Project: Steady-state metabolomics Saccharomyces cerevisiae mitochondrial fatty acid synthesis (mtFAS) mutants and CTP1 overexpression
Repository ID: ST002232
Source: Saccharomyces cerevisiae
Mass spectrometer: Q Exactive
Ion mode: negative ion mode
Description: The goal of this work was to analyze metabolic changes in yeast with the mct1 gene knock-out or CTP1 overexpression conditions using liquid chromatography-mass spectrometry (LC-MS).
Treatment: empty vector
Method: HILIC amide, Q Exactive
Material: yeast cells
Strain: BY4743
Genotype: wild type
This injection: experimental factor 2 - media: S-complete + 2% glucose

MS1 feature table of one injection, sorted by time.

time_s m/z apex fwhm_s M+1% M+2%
553 117.020 2.2e7 1 - -
554 178.051 1.1e7 1 - -
554 175.061 2.2e7 1 - -
554 73.029 1.5e7 2 4 -
555 130.088 1.6e7 1 7 -
555 334.070 1.4e7 2 14 32
555 178.051 1.3e7 2 - -
555 361.089 1.1e7 2 - -
555 116.072 1.0e7 1 - -
555 116.929 5.8e6 1 - -
555 292.140 4.6e6 3 - -
556 73.029 1.1e7 1 - -
557 175.061 1.7e7 1 - -
557 178.051 8.7e6 2 - -
557 334.070 7.9e6 2 - -
557 116.072 7.3e6 1 - -
557 116.929 4.6e6 1 - -
558 85.030 6.1e6 2 - -
558 130.088 1.2e7 3 - -
559 71.014 2.0e7 6 - -
559 101.025 1.8e7 2 - -
559 73.029 1.6e7 1 - -
559 175.061 1.3e7 1 - -
559 87.009 1.1e7 5 - -
559 116.072 6.6e6 3 6 -
559 95.014 3.7e6 4 - -
560 132.057 4.1e6 1 - -
560 120.057 3.6e6 1 - -
560 178.051 4.6e6 1 - -
561 175.061 1.2e7 2 - -
561 586.096 6.2e6 2 - -
563 130.088 1.1e7 1 9 -
563 290.088 8.0e6 2 - -
563 73.029 2.2e7 2 4 -
563 101.025 1.8e7 2 - -
563 85.030 1.3e7 2 - -
563 87.009 1.2e7 2 - -
563 119.035 7.8e6 9 - -
563 95.014 4.2e6 3 - -
563 85.004 4.1e6 3 - -
564 71.014 2.0e7 2 - -
564 116.072 9.0e6 1 - -
564 195.051 6.3e6 2 - -
564 367.105 5.8e6 3 10 -
564 134.895 4.2e6 2 - -
565 87.009 5.5e6 3 - -
565 586.096 8.8e6 2 18 -
566 175.061 1.5e7 1 - -
566 99.009 1.1e7 1 4 -
566 195.051 5.7e6 1 - -
566 85.004 5.1e6 2 2 -
567 71.014 9.5e6 1 - -
567 175.061 1.7e7 1 - -
567 99.009 9.9e6 1 - -
567 85.004 4.6e6 2 - -
568 71.014 1.6e7 2 - -
568 85.030 1.1e7 2 5 -
568 87.009 9.3e6 2 - -
568 98.025 4.1e6 1 - -
568 95.014 4.0e6 3 - -
568 83.025 7.2e6 1 - -
568 91.030 7.1e6 1 - -
568 132.057 6.1e6 1 - -
568 148.052 4.8e6 1 - -
568 122.036 4.7e6 1 - -
568 134.036 4.7e6 1 6 9
568 136.052 4.0e6 1 - -
568 107.037 3.8e6 1 - -
568 120.057 3.6e6 1 - -
568 145.052 3.6e6 1 - -
568 195.051 8.1e6 2 - -
568 130.088 7.6e6 2 8 -
568 188.057 5.7e6 2 - -
569 586.096 1.2e7 1 20 5
569 73.029 2.1e7 1 3 -
569 89.025 1.0e7 2 - -
570 586.096 1.0e7 1 20 -
571 83.025 5.8e6 1 - -
571 91.030 5.7e6 1 - -
571 132.057 3.9e6 1 7 17
572 586.096 1.3e7 1 21 -
572 178.051 9.0e6 1 - -
572 187.109 6.6e6 1 - -
572 195.051 2.1e7 1 - -
572 188.057 1.8e7 1 - -
572 116.072 4.1e6 1 5 -
573 99.009 1.0e7 3 - -
574 87.009 1.0e7 4 - -
574 178.051 6.9e6 1 - -
574 195.051 2.4e7 1 - -
574 71.014 1.6e7 3 - -
574 187.109 1.1e7 1 - -
574 99.009 1.1e7 1 4 -
574 85.004 5.3e6 3 2 -
574 116.072 4.2e6 1 - -
574 89.025 1.4e7 2 - -
575 178.051 1.8e7 1 - -
575 187.109 1.8e7 1 - -
575 130.088 9.2e6 2 7 -
575 298.093 4.8e6 1 15 -
575 586.096 4.7e6 1 - -
576 361.089 6.7e6 2 14 -
576 334.070 6.5e6 1 - -
576 134.895 5.0e6 2 - -
576 116.072 4.4e6 2 8 -
576 73.029 1.8e7 1 4 -
576 170.046 3.6e6 2 - -
578 83.025 7.1e6 2 - -
578 91.030 6.6e6 2 - -
578 132.057 5.4e6 2 7 -
578 134.036 4.5e6 2 - -
578 122.036 4.1e6 2 - -
578 148.052 4.0e6 1 8 -
578 145.052 4.3e6 2 - -
578 105.046 3.9e6 2 - -
578 195.051 2.2e7 1 - -
578 175.061 2.1e7 1 - -
578 170.046 3.6e6 2 7 -
579 117.020 2.5e7 1 - -
579 85.030 1.1e7 6 - -
579 87.009 1.0e7 4 - -
579 73.029 9.1e6 1 - -
579 83.025 4.0e6 1 - -
580 334.070 1.5e7 1 - -
580 128.036 1.4e7 1 - -
580 361.089 1.3e7 2 - -
580 298.093 9.5e6 1 11 -
580 170.046 6.4e6 1 - -
580 144.067 4.5e6 1 - -
580 336.067 4.5e6 2 - -
580 116.929 4.4e6 1 - -
580 200.057 4.0e6 1 - -
581 83.025 3.9e6 1 - -
582 336.067 4.8e6 2 13 -
582 486.209 4.7e6 2 24 -
583 188.057 2.3e7 2 8 -
583 175.061 1.9e7 1 - -
583 128.036 8.0e6 4 - -
583 361.089 7.9e6 2 - -
583 89.025 2.0e7 7 - -
583 71.014 1.5e7 1 - -
583 73.029 6.0e6 1 4 -
583 117.020 1.8e7 1 4 -
583 85.030 1.0e7 2 - -
583 87.009 8.9e6 2 - -
583 119.035 6.8e6 4 - -
583 83.025 5.3e6 1 - -
583 91.030 5.2e6 1 - -
583 85.004 4.8e6 4 - -
583 116.036 4.5e6 1 - -
584 179.056 1.2e7 2 7 2
584 131.035 4.1e6 2 8 26
584 195.051 2.4e7 3 - -
584 298.093 1.8e7 2 13 2
584 334.070 1.4e7 1 15 -
584 387.141 6.0e6 1 20 -
584 597.194 4.6e6 2 33 -
584 134.061 4.5e6 4 8 -
584 486.209 4.5e6 1 26 -
585 132.057 4.2e6 3 - -
585 117.020 1.7e7 1 - -
585 116.036 5.3e6 1 - -
586 175.061 9.6e6 1 - -
587 175.061 9.1e6 1 - -
587 188.057 9.0e6 1 - -
587 597.194 5.6e6 2 - -
587 83.025 6.2e6 1 - -
587 91.030 5.8e6 1 - -
587 486.209 4.1e6 2 - -
587 148.052 3.7e6 3 - -
587 134.036 3.7e6 2 - -
587 195.051 2.2e7 3 - -
587 334.070 1.9e7 2 - -
587 387.141 6.9e6 2 16 -
587 336.067 6.3e6 2 - -
588 83.025 5.8e6 1 - -
588 91.030 4.9e6 1 - -
588 98.025 4.2e6 1 - -
588 116.036 3.9e6 1 - -
588 134.036 3.7e6 1 - -
588 122.036 3.7e6 1 - -
588 188.056 4.7e6 1 - -
589 175.061 1.8e7 2 - -
589 89.025 1.5e7 1 - -
589 85.030 9.5e6 2 - -
589 73.029 5.3e6 4 - -
589 116.036 4.2e6 2 - -
590 83.025 9.1e6 1 - -
590 91.030 6.3e6 1 - -
590 98.025 5.1e6 1 - -
590 122.036 5.1e6 1 - -
590 134.036 4.5e6 1 - -
590 148.052 4.3e6 1 - -
590 132.057 4.1e6 1 - -
590 136.052 4.1e6 1 - -
590 95.025 3.6e6 1 - -
590 89.025 2.0e7 2 - -
591 334.070 1.8e7 1 15 33
591 298.093 1.6e7 2 17 -
591 417.151 6.5e6 1 - -
591 387.141 4.9e6 1 19 -
591 597.194 4.5e6 2 - -
591 280.104 4.5e6 2 - -
591 116.072 4.3e6 2 - -
591 361.089 1.6e7 2 - -
591 117.020 1.4e7 3 - -
591 188.057 6.1e6 1 - -
591 147.030 5.1e6 2 - -
592 91.030 6.5e6 1 - -
592 83.025 6.5e6 1 - -
592 132.057 5.1e6 1 - -
592 134.036 4.0e6 1 5 -
592 122.036 3.7e6 1 - -
592 148.052 3.7e6 2 - -
593 187.109 1.9e7 2 - -
593 298.093 1.1e7 3 - -
593 88.043 3.6e6 2 - -
593 130.088 8.4e6 6 6 -
594 361.089 1.8e7 2 14 3
594 334.070 1.5e7 2 14 33
594 417.151 1.3e7 3 - -
594 117.020 1.3e7 2 6 -
594 147.030 9.3e6 2 - -
594 134.895 7.1e6 2 - -
594 188.057 5.2e6 2 7 -
595 71.014 1.3e7 3 - -
595 91.030 8.7e6 2 - -
595 83.025 7.6e6 2 - -
595 132.057 6.9e6 2 - -
595 148.052 5.4e6 2 - -
595 122.036 5.0e6 2 - -
595 134.036 5.0e6 2 - -
595 145.052 4.5e6 2 - -
595 107.037 3.8e6 2 - -
595 120.057 3.8e6 1 - -
595 136.052 3.8e6 2 - -
595 105.046 3.7e6 2 - -
596 361.089 1.3e7 2 - -
596 147.030 8.8e6 1 5 2
596 134.895 4.6e6 2 - -
596 74.025 1.4e7 1 - -
596 89.025 1.1e7 1 - -
596 280.104 7.8e6 2 - -
596 72.009 7.5e6 1 - -
596 190.072 5.2e6 2 7 -
596 116.072 5.0e6 2 - -
596 116.929 4.3e6 2 - -
597 74.025 9.6e6 2 - -
598 89.025 1.2e7 2 - -
598 74.025 2.2e7 1 - -
598 72.009 1.0e7 1 - -
598 178.051 6.0e6 2 - -
598 83.025 4.7e6 1 - -
598 91.030 4.4e6 2 7 -
598 98.025 3.6e6 1 4 -
599 132.057 3.9e6 2 8 -
599 134.036 3.8e6 2 - -
599 280.104 1.4e7 1 - -
599 72.009 1.3e7 1 - -
599 117.020 6.6e6 1 - -
599 147.030 4.8e6 1 - -
600 74.025 1.2e7 1 4 -
600 417.152 9.0e6 2 - -
600 178.051 5.9e6 1 - -
600 334.070 4.5e6 1 - -
600 412.087 3.9e6 2 - -
601 116.072 5.3e6 1 - -
602 280.104 2.2e7 1 - -
602 175.061 1.5e7 1 - -
602 89.025 1.3e7 6 - -
602 147.030 4.8e6 2 - -
602 119.035 4.6e6 10 - -
602 83.025 5.5e6 2 - -
603 71.014 4.8e6 1 - -
603 130.088 1.4e7 2 7 -
603 417.151 4.7e6 1 - -
604 101.025 1.6e7 2 - -
604 116.072 1.2e7 2 - -
604 147.030 1.1e7 1 - -
604 71.014 1.1e7 4 - -
604 129.020 9.9e6 2 - -
604 117.020 8.1e6 2 4 -
604 87.009 7.5e6 3 - -
604 115.921 7.4e6 1 - -
604 85.030 7.4e6 7 - -
604 134.895 7.0e6 1 - -
604 116.929 6.7e6 2 - -
604 292.140 5.6e6 1 - -
604 278.124 5.5e6 1 - -
604 232.083 4.7e6 2 - -
604 188.093 4.6e6 1 - -
604 298.114 4.6e6 1 - -
604 202.109 4.4e6 2 - -
604 114.056 3.9e6 2 - -
604 133.014 3.9e6 1 - -
604 83.025 8.6e6 1 3 -
604 91.030 8.4e6 1 5 -
604 132.057 6.0e6 2 5 -
604 148.052 5.8e6 1 - -
604 134.036 5.7e6 2 8 -
604 122.036 5.6e6 2 9 -
604 145.052 4.0e6 2 - -
604 136.052 3.9e6 4 - -
604 157.052 3.9e6 2 - -
604 124.052 3.8e6 1 - -
604 107.025 3.7e6 2 - -
604 107.037 3.6e6 4 - -
604 105.046 3.6e6 1 - -
605 91.030 3.6e6 1 - -
606 91.030 6.2e6 1 - -
606 83.025 5.8e6 2 - -
606 148.052 4.5e6 1 - -
606 134.036 4.2e6 2 - -
606 98.025 4.2e6 2 - -
606 122.036 3.9e6 2 - -
607 74.025 1.9e7 1 - -
607 72.009 8.6e6 2 - -
607 130.088 9.8e6 1 7 -
607 116.072 5.7e6 1 - -
607 281.107 3.7e6 3 - -
607 259.091 3.6e6 2 - -
607 232.083 3.6e6 3 9 -
607 293.029 4.0e6 2 - -
607 287.054 4.0e6 3 - -
609 190.072 2.1e7 2 - -
609 72.009 1.3e7 1 - -
609 195.051 1.0e7 3 7 -
609 116.072 6.0e6 1 - -
609 115.921 4.9e6 1 - -
609 116.929 4.4e6 1 - -
609 147.030 4.0e6 1 - -
609 101.025 1.5e7 2 4 -
609 130.088 7.5e6 2 - -
609 85.004 5.1e6 2 - -
609 117.020 4.8e6 1 6 -
610 74.025 9.7e6 1 - -
610 175.061 2.3e7 1 - -
610 130.088 1.1e7 2 6 -
610 116.072 7.2e6 1 6 -
610 287.054 6.6e6 2 10 -
611 190.072 2.3e7 1 8 -
611 74.025 2.1e7 1 - -
611 101.025 1.2e7 2 - -
611 72.009 1.1e7 1 - -
611 195.051 9.1e6 1 7 -
611 134.895 7.1e6 2 - -
611 116.929 5.9e6 1 - -
611 117.020 5.0e6 1 - -
611 147.030 3.7e6 1 - -
612 175.061 1.3e7 1 - -
612 72.009 7.3e6 2 - -
613 74.025 1.6e7 2 - -
613 101.025 1.2e7 2 4 -
613 117.020 3.6e6 2 - -
613 83.025 6.9e6 1 - -
613 91.030 6.1e6 1 5 -
613 132.057 4.4e6 2 - -
613 122.036 3.8e6 1 - -
613 148.052 3.7e6 1 - -
613 134.036 3.6e6 1 - -
613 175.061 1.1e7 1 - -
614 130.088 6.2e6 2 - -
615 175.062 1.3e7 1 - -
616 89.025 9.5e6 2 - -
616 74.025 8.0e6 1 - -
616 72.009 3.7e6 1 - -
618 280.104 2.2e7 2 - -
618 190.072 1.4e7 2 - -
618 287.054 1.1e7 2 9 -
618 130.088 8.0e6 2 - -
618 134.895 6.7e6 2 - -
618 195.051 5.0e6 2 7 -
618 116.072 4.7e6 1 - -
618 261.073 4.3e6 2 11 -
618 116.929 3.9e6 1 - -
618 175.061 2.0e7 1 - -
618 89.025 1.1e7 10 - -
618 74.025 1.0e7 1 2 -
618 71.014 9.2e6 4 - -
618 130.051 5.1e6 1 - -
618 72.009 4.7e6 1 - -
618 117.020 3.7e6 1 5 -
619 83.025 5.7e6 1 - -
619 91.030 4.5e6 1 - -
620 175.061 1.4e7 1 - -
620 74.025 8.7e6 1 - -
620 190.072 8.6e6 2 - -
620 130.051 4.5e6 1 - -
620 134.895 3.8e6 2 - -
621 175.061 8.5e6 1 - -
622 85.030 5.8e6 2 - -
622 83.025 4.7e6 1 - -
622 91.030 4.3e6 1 - -
622 74.025 6.9e6 2 - -
623 287.054 1.0e7 3 - -
624 175.061 2.4e7 1 7 -
624 190.072 9.3e6 1 - -
624 134.895 6.0e6 1 - -
624 83.025 4.9e6 1 - -
624 91.030 4.4e6 1 - -
